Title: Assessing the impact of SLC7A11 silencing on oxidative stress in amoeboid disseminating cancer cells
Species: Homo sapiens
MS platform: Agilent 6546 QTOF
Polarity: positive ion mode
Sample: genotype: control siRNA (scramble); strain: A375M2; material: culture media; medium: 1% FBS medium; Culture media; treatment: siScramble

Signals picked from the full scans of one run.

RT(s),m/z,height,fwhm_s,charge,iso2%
291,204.122,4.1e4,6,1,-
291,220.027,3.1e4,18,-,-
291,143.081,2.1e4,29,-,-
291,380.012,1.1e4,20,1,31
291,206.011,8.1e3,18,-,-
291,433.937,7.4e3,26,-,-
292,181.096,4.1e4,7,-,-
292,130.085,3.4e4,7,1,-
292,147.051,1.9e4,26,1,-
292,254.148,1.3e4,8,-,-
292,316.122,8.5e3,8,-,-
292,470.095,7.3e3,7,-,-
292,110.096,7.1e3,8,-,-
292,144.101,6.9e3,6,-,-
292,227.137,6.8e3,8,-,-
293,294.140,4.6e4,8,1,-
293,486.068,1.5e4,7,1,-
293,105.051,1.0e4,21,-,-
293,147.111,8.2e3,6,-,-
293,662.030,6.9e3,6,-,-
293,153.065,6.4e3,7,-,-
294,108.052,1.1e4,21,-,-
294,103.060,6.7e3,26,-,-
297,104.057,1.1e4,23,-,-
297,199.070,1.0e4,29,-,-
298,102.054,2.7e4,8,-,-
298,471.075,1.7e4,12,1,-
298,493.962,7.1e3,18,-,-
299,104.052,4.1e4,8,-,-
299,258.107,1.5e4,17,1,-
299,252.030,1.2e4,18,-,-
299,244.015,1.1e4,16,-,-
299,105.000,7.2e3,9,-,-
299,455.098,6.5e3,12,-,-
299,318.000,6.4e3,22,-,-
299,158.080,6.2e3,15,-,-
300,296.020,1.9e4,15,-,-
300,487.946,1.7e4,18,-,-
300,290.005,1.6e4,13,-,-
300,471.978,1.0e4,16,-,-
300,503.911,8.5e3,11,-,-
300,738.997,7.1e3,14,1,-
301,149.048,2.9e4,13,-,-
301,433.129,1.7e4,11,1,-
301,205.048,1.5e4,13,-,-
301,128.016,1.5e4,15,-,-
301,251.054,1.3e4,11,-,-
301,449.988,1.2e4,16,1,-
301,717.014,1.1e4,11,1,-
301,451.978,8.9e3,16,-,-
301,165.033,6.6e3,15,-,-
302,525.085,2.0e4,10,1,19
302,641.928,1.7e4,16,1,-
302,147.014,1.7e4,14,-,-
302,541.052,1.5e4,11,1,-
302,503.913,9.2e3,16,-,-
302,273.036,7.3e3,14,-,-
302,421.976,7.1e3,17,-,-
302,738.990,6.5e3,11,1,-
303,159.042,1.1e4,14,-,-
303,195.075,7.2e3,19,-,-
303,509.929,6.3e3,18,-,-
304,280.089,1.8e4,19,1,-
304,229.153,1.4e4,43,-,-
304,663.907,8.9e3,17,-,-
305,154.964,6.8e3,18,-,-
308,679.874,7.2e3,17,-,-
309,328.098,2.6e4,24,1,-
309,330.200,1.2e4,39,-,-
311,258.881,6.2e3,22,-,-
312,200.928,1.0e4,51,-,-
312,330.927,9.2e3,16,-,-
313,180.929,1.5e4,42,-,-
313,237.083,1.0e4,18,-,-
313,604.789,7.3e3,39,-,-
314,218.888,8.9e3,41,-,-
314,414.839,8.1e3,40,-,-
314,368.873,6.9e3,19,-,-
315,116.940,2.3e4,40,-,-
315,246.933,1.4e4,44,-,-
315,214.927,1.4e4,6,-,-
315,376.891,1.3e4,44,-,-
315,127.086,7.3e3,25,-,-
316,236.899,2.9e4,43,-,-
316,428.827,2.4e4,41,-,-
316,302.890,8.0e3,44,-,-
316,203.051,7.9e3,20,-,-
316,372.869,7.8e3,39,-,-
316,298.869,7.6e3,21,-,-
316,172.115,6.5e3,45,-,-
316,228.922,6.2e3,28,-,-
317,198.939,2.0e4,43,1,26
317,117.930,1.1e4,29,-,-
317,566.842,1.0e4,46,-,-
317,252.142,8.9e3,27,-,-
318,396.885,7.6e3,15,-,-
318,278.905,6.3e3,39,-,-
319,102.925,2.3e4,39,-,-
319,398.872,8.7e3,46,-,-
319,230.889,7.2e3,41,-,-
320,129.101,2.4e4,35,-,-
320,196.916,1.1e4,22,-,-
320,215.101,8.3e3,27,-,-
320,118.946,6.1e3,30,-,-
321,126.935,1.4e4,22,-,-
321,136.930,8.4e3,9,-,-
321,252.864,7.8e3,43,-,-
324,139.002,1.1e4,12,-,-
325,444.890,2.0e4,17,-,-
325,374.903,1.4e4,50,1,-
325,390.965,1.1e4,14,1,31
325,582.905,9.6e3,15,-,-
325,126.969,7.9e3,12,-,-
325,430.901,7.4e3,14,-,-
325,620.851,6.5e3,19,-,-
325,256.111,6.5e3,7,-,-
326,198.952,4.8e4,132,-,-
326,428.923,2.2e4,15,1,-
326,423.005,1.8e4,10,1,-
326,230.980,1.1e4,15,-,-
326,922.003,9.5e3,51,-,-
327,236.997,1.6e4,14,-,-
327,111.007,1.6e4,13,-,-
327,124.990,1.2e4,15,-,-
327,450.906,6.6e3,21,-,-
327,598.968,6.2e3,10,-,-
328,390.880,4.8e4,48,1,-
328,604.884,8.8e3,13,-,-
329,176.970,4.7e4,36,-,-
329,140.949,9.4e3,46,-,-
334,102.054,1.2e4,33,-,-
335,113.070,4.1e4,15,1,-
335,201.086,2.9e4,17,-,-
335,414.995,1.8e4,11,1,-
335,436.975,6.5e3,12,-,-
336,223.068,1.8e4,16,1,-
338,239.032,6.9e3,14,-,-
339,245.049,7.3e3,12,-,-
342,126.061,2.8e4,48,-,-
342,111.063,7.0e3,26,-,-
343,136.038,1.1e4,44,-,-
344,370.889,7.5e3,10,-,-
345,260.195,2.7e4,19,-,-
345,211.096,1.8e4,46,1,-
345,257.101,1.8e4,43,-,-
345,523.979,1.3e4,46,-,-
345,250.102,7.2e3,34,-,-
345,699.942,6.9e3,42,-,-
346,131.052,3.0e4,42,-,-
346,128.070,2.7e4,51,-,-
346,332.942,1.0e4,14,-,-
347,254.112,2.0e4,48,-,-
347,661.994,1.7e4,37,-,-
347,274.127,1.2e4,47,-,-
347,156.980,8.4e3,15,-,-
347,519.921,7.5e3,16,-,-
348,343.958,4.0e4,15,-,-
348,167.996,2.1e4,17,-,-
348,181.105,2.1e4,48,-,-
348,470.055,1.3e4,37,1,-
348,266.079,1.1e4,31,-,-
348,167.080,8.2e3,49,-,-
349,140.001,2.1e4,14,1,-
349,121.991,1.9e4,12,-,-
349,182.043,1.6e4,48,-,-
349,286.021,1.2e4,12,-,-
349,381.906,1.1e4,13,-,-
349,472.044,8.3e3,34,-,-
349,124.023,7.8e3,8,-,-
349,198.023,7.1e3,16,-,-
350,297.038,2.2e4,8,1,-
350,473.000,2.0e4,9,1,-
350,174.013,1.2e4,11,-,-
350,327.981,1.1e4,14,-,-
350,214.001,1.1e4,16,-,-
350,286.174,9.7e3,18,-,-
350,494.981,8.9e3,11,-,-
350,327.065,7.2e3,10,-,-
351,152.031,1.9e4,17,-,-
351,423.134,1.3e4,13,-,-
351,365.940,1.2e4,16,-,-
352,143.081,3.8e4,49,1,-
352,157.068,2.2e4,43,1,-
352,210.103,1.6e4,12,-,-
352,426.079,1.4e4,7,1,-
352,249.053,1.2e4,38,1,-
352,757.146,1.2e4,26,-,-
353,220.934,3.8e4,96,-,-
353,439.111,3.1e4,13,1,-
353,276.094,2.6e4,30,-,-
353,428.131,1.6e4,8,1,-
353,277.089,6.3e3,21,-,-
353,445.115,6.3e3,13,-,-
354,277.078,4.8e4,32,-,-
354,566.222,2.1e4,25,-,-
354,299.090,1.9e4,10,1,-
354,132.109,1.3e4,39,-,-
354,102.036,1.3e4,42,-,-
354,208.066,1.3e4,44,-,-
354,461.063,6.2e3,11,-,-
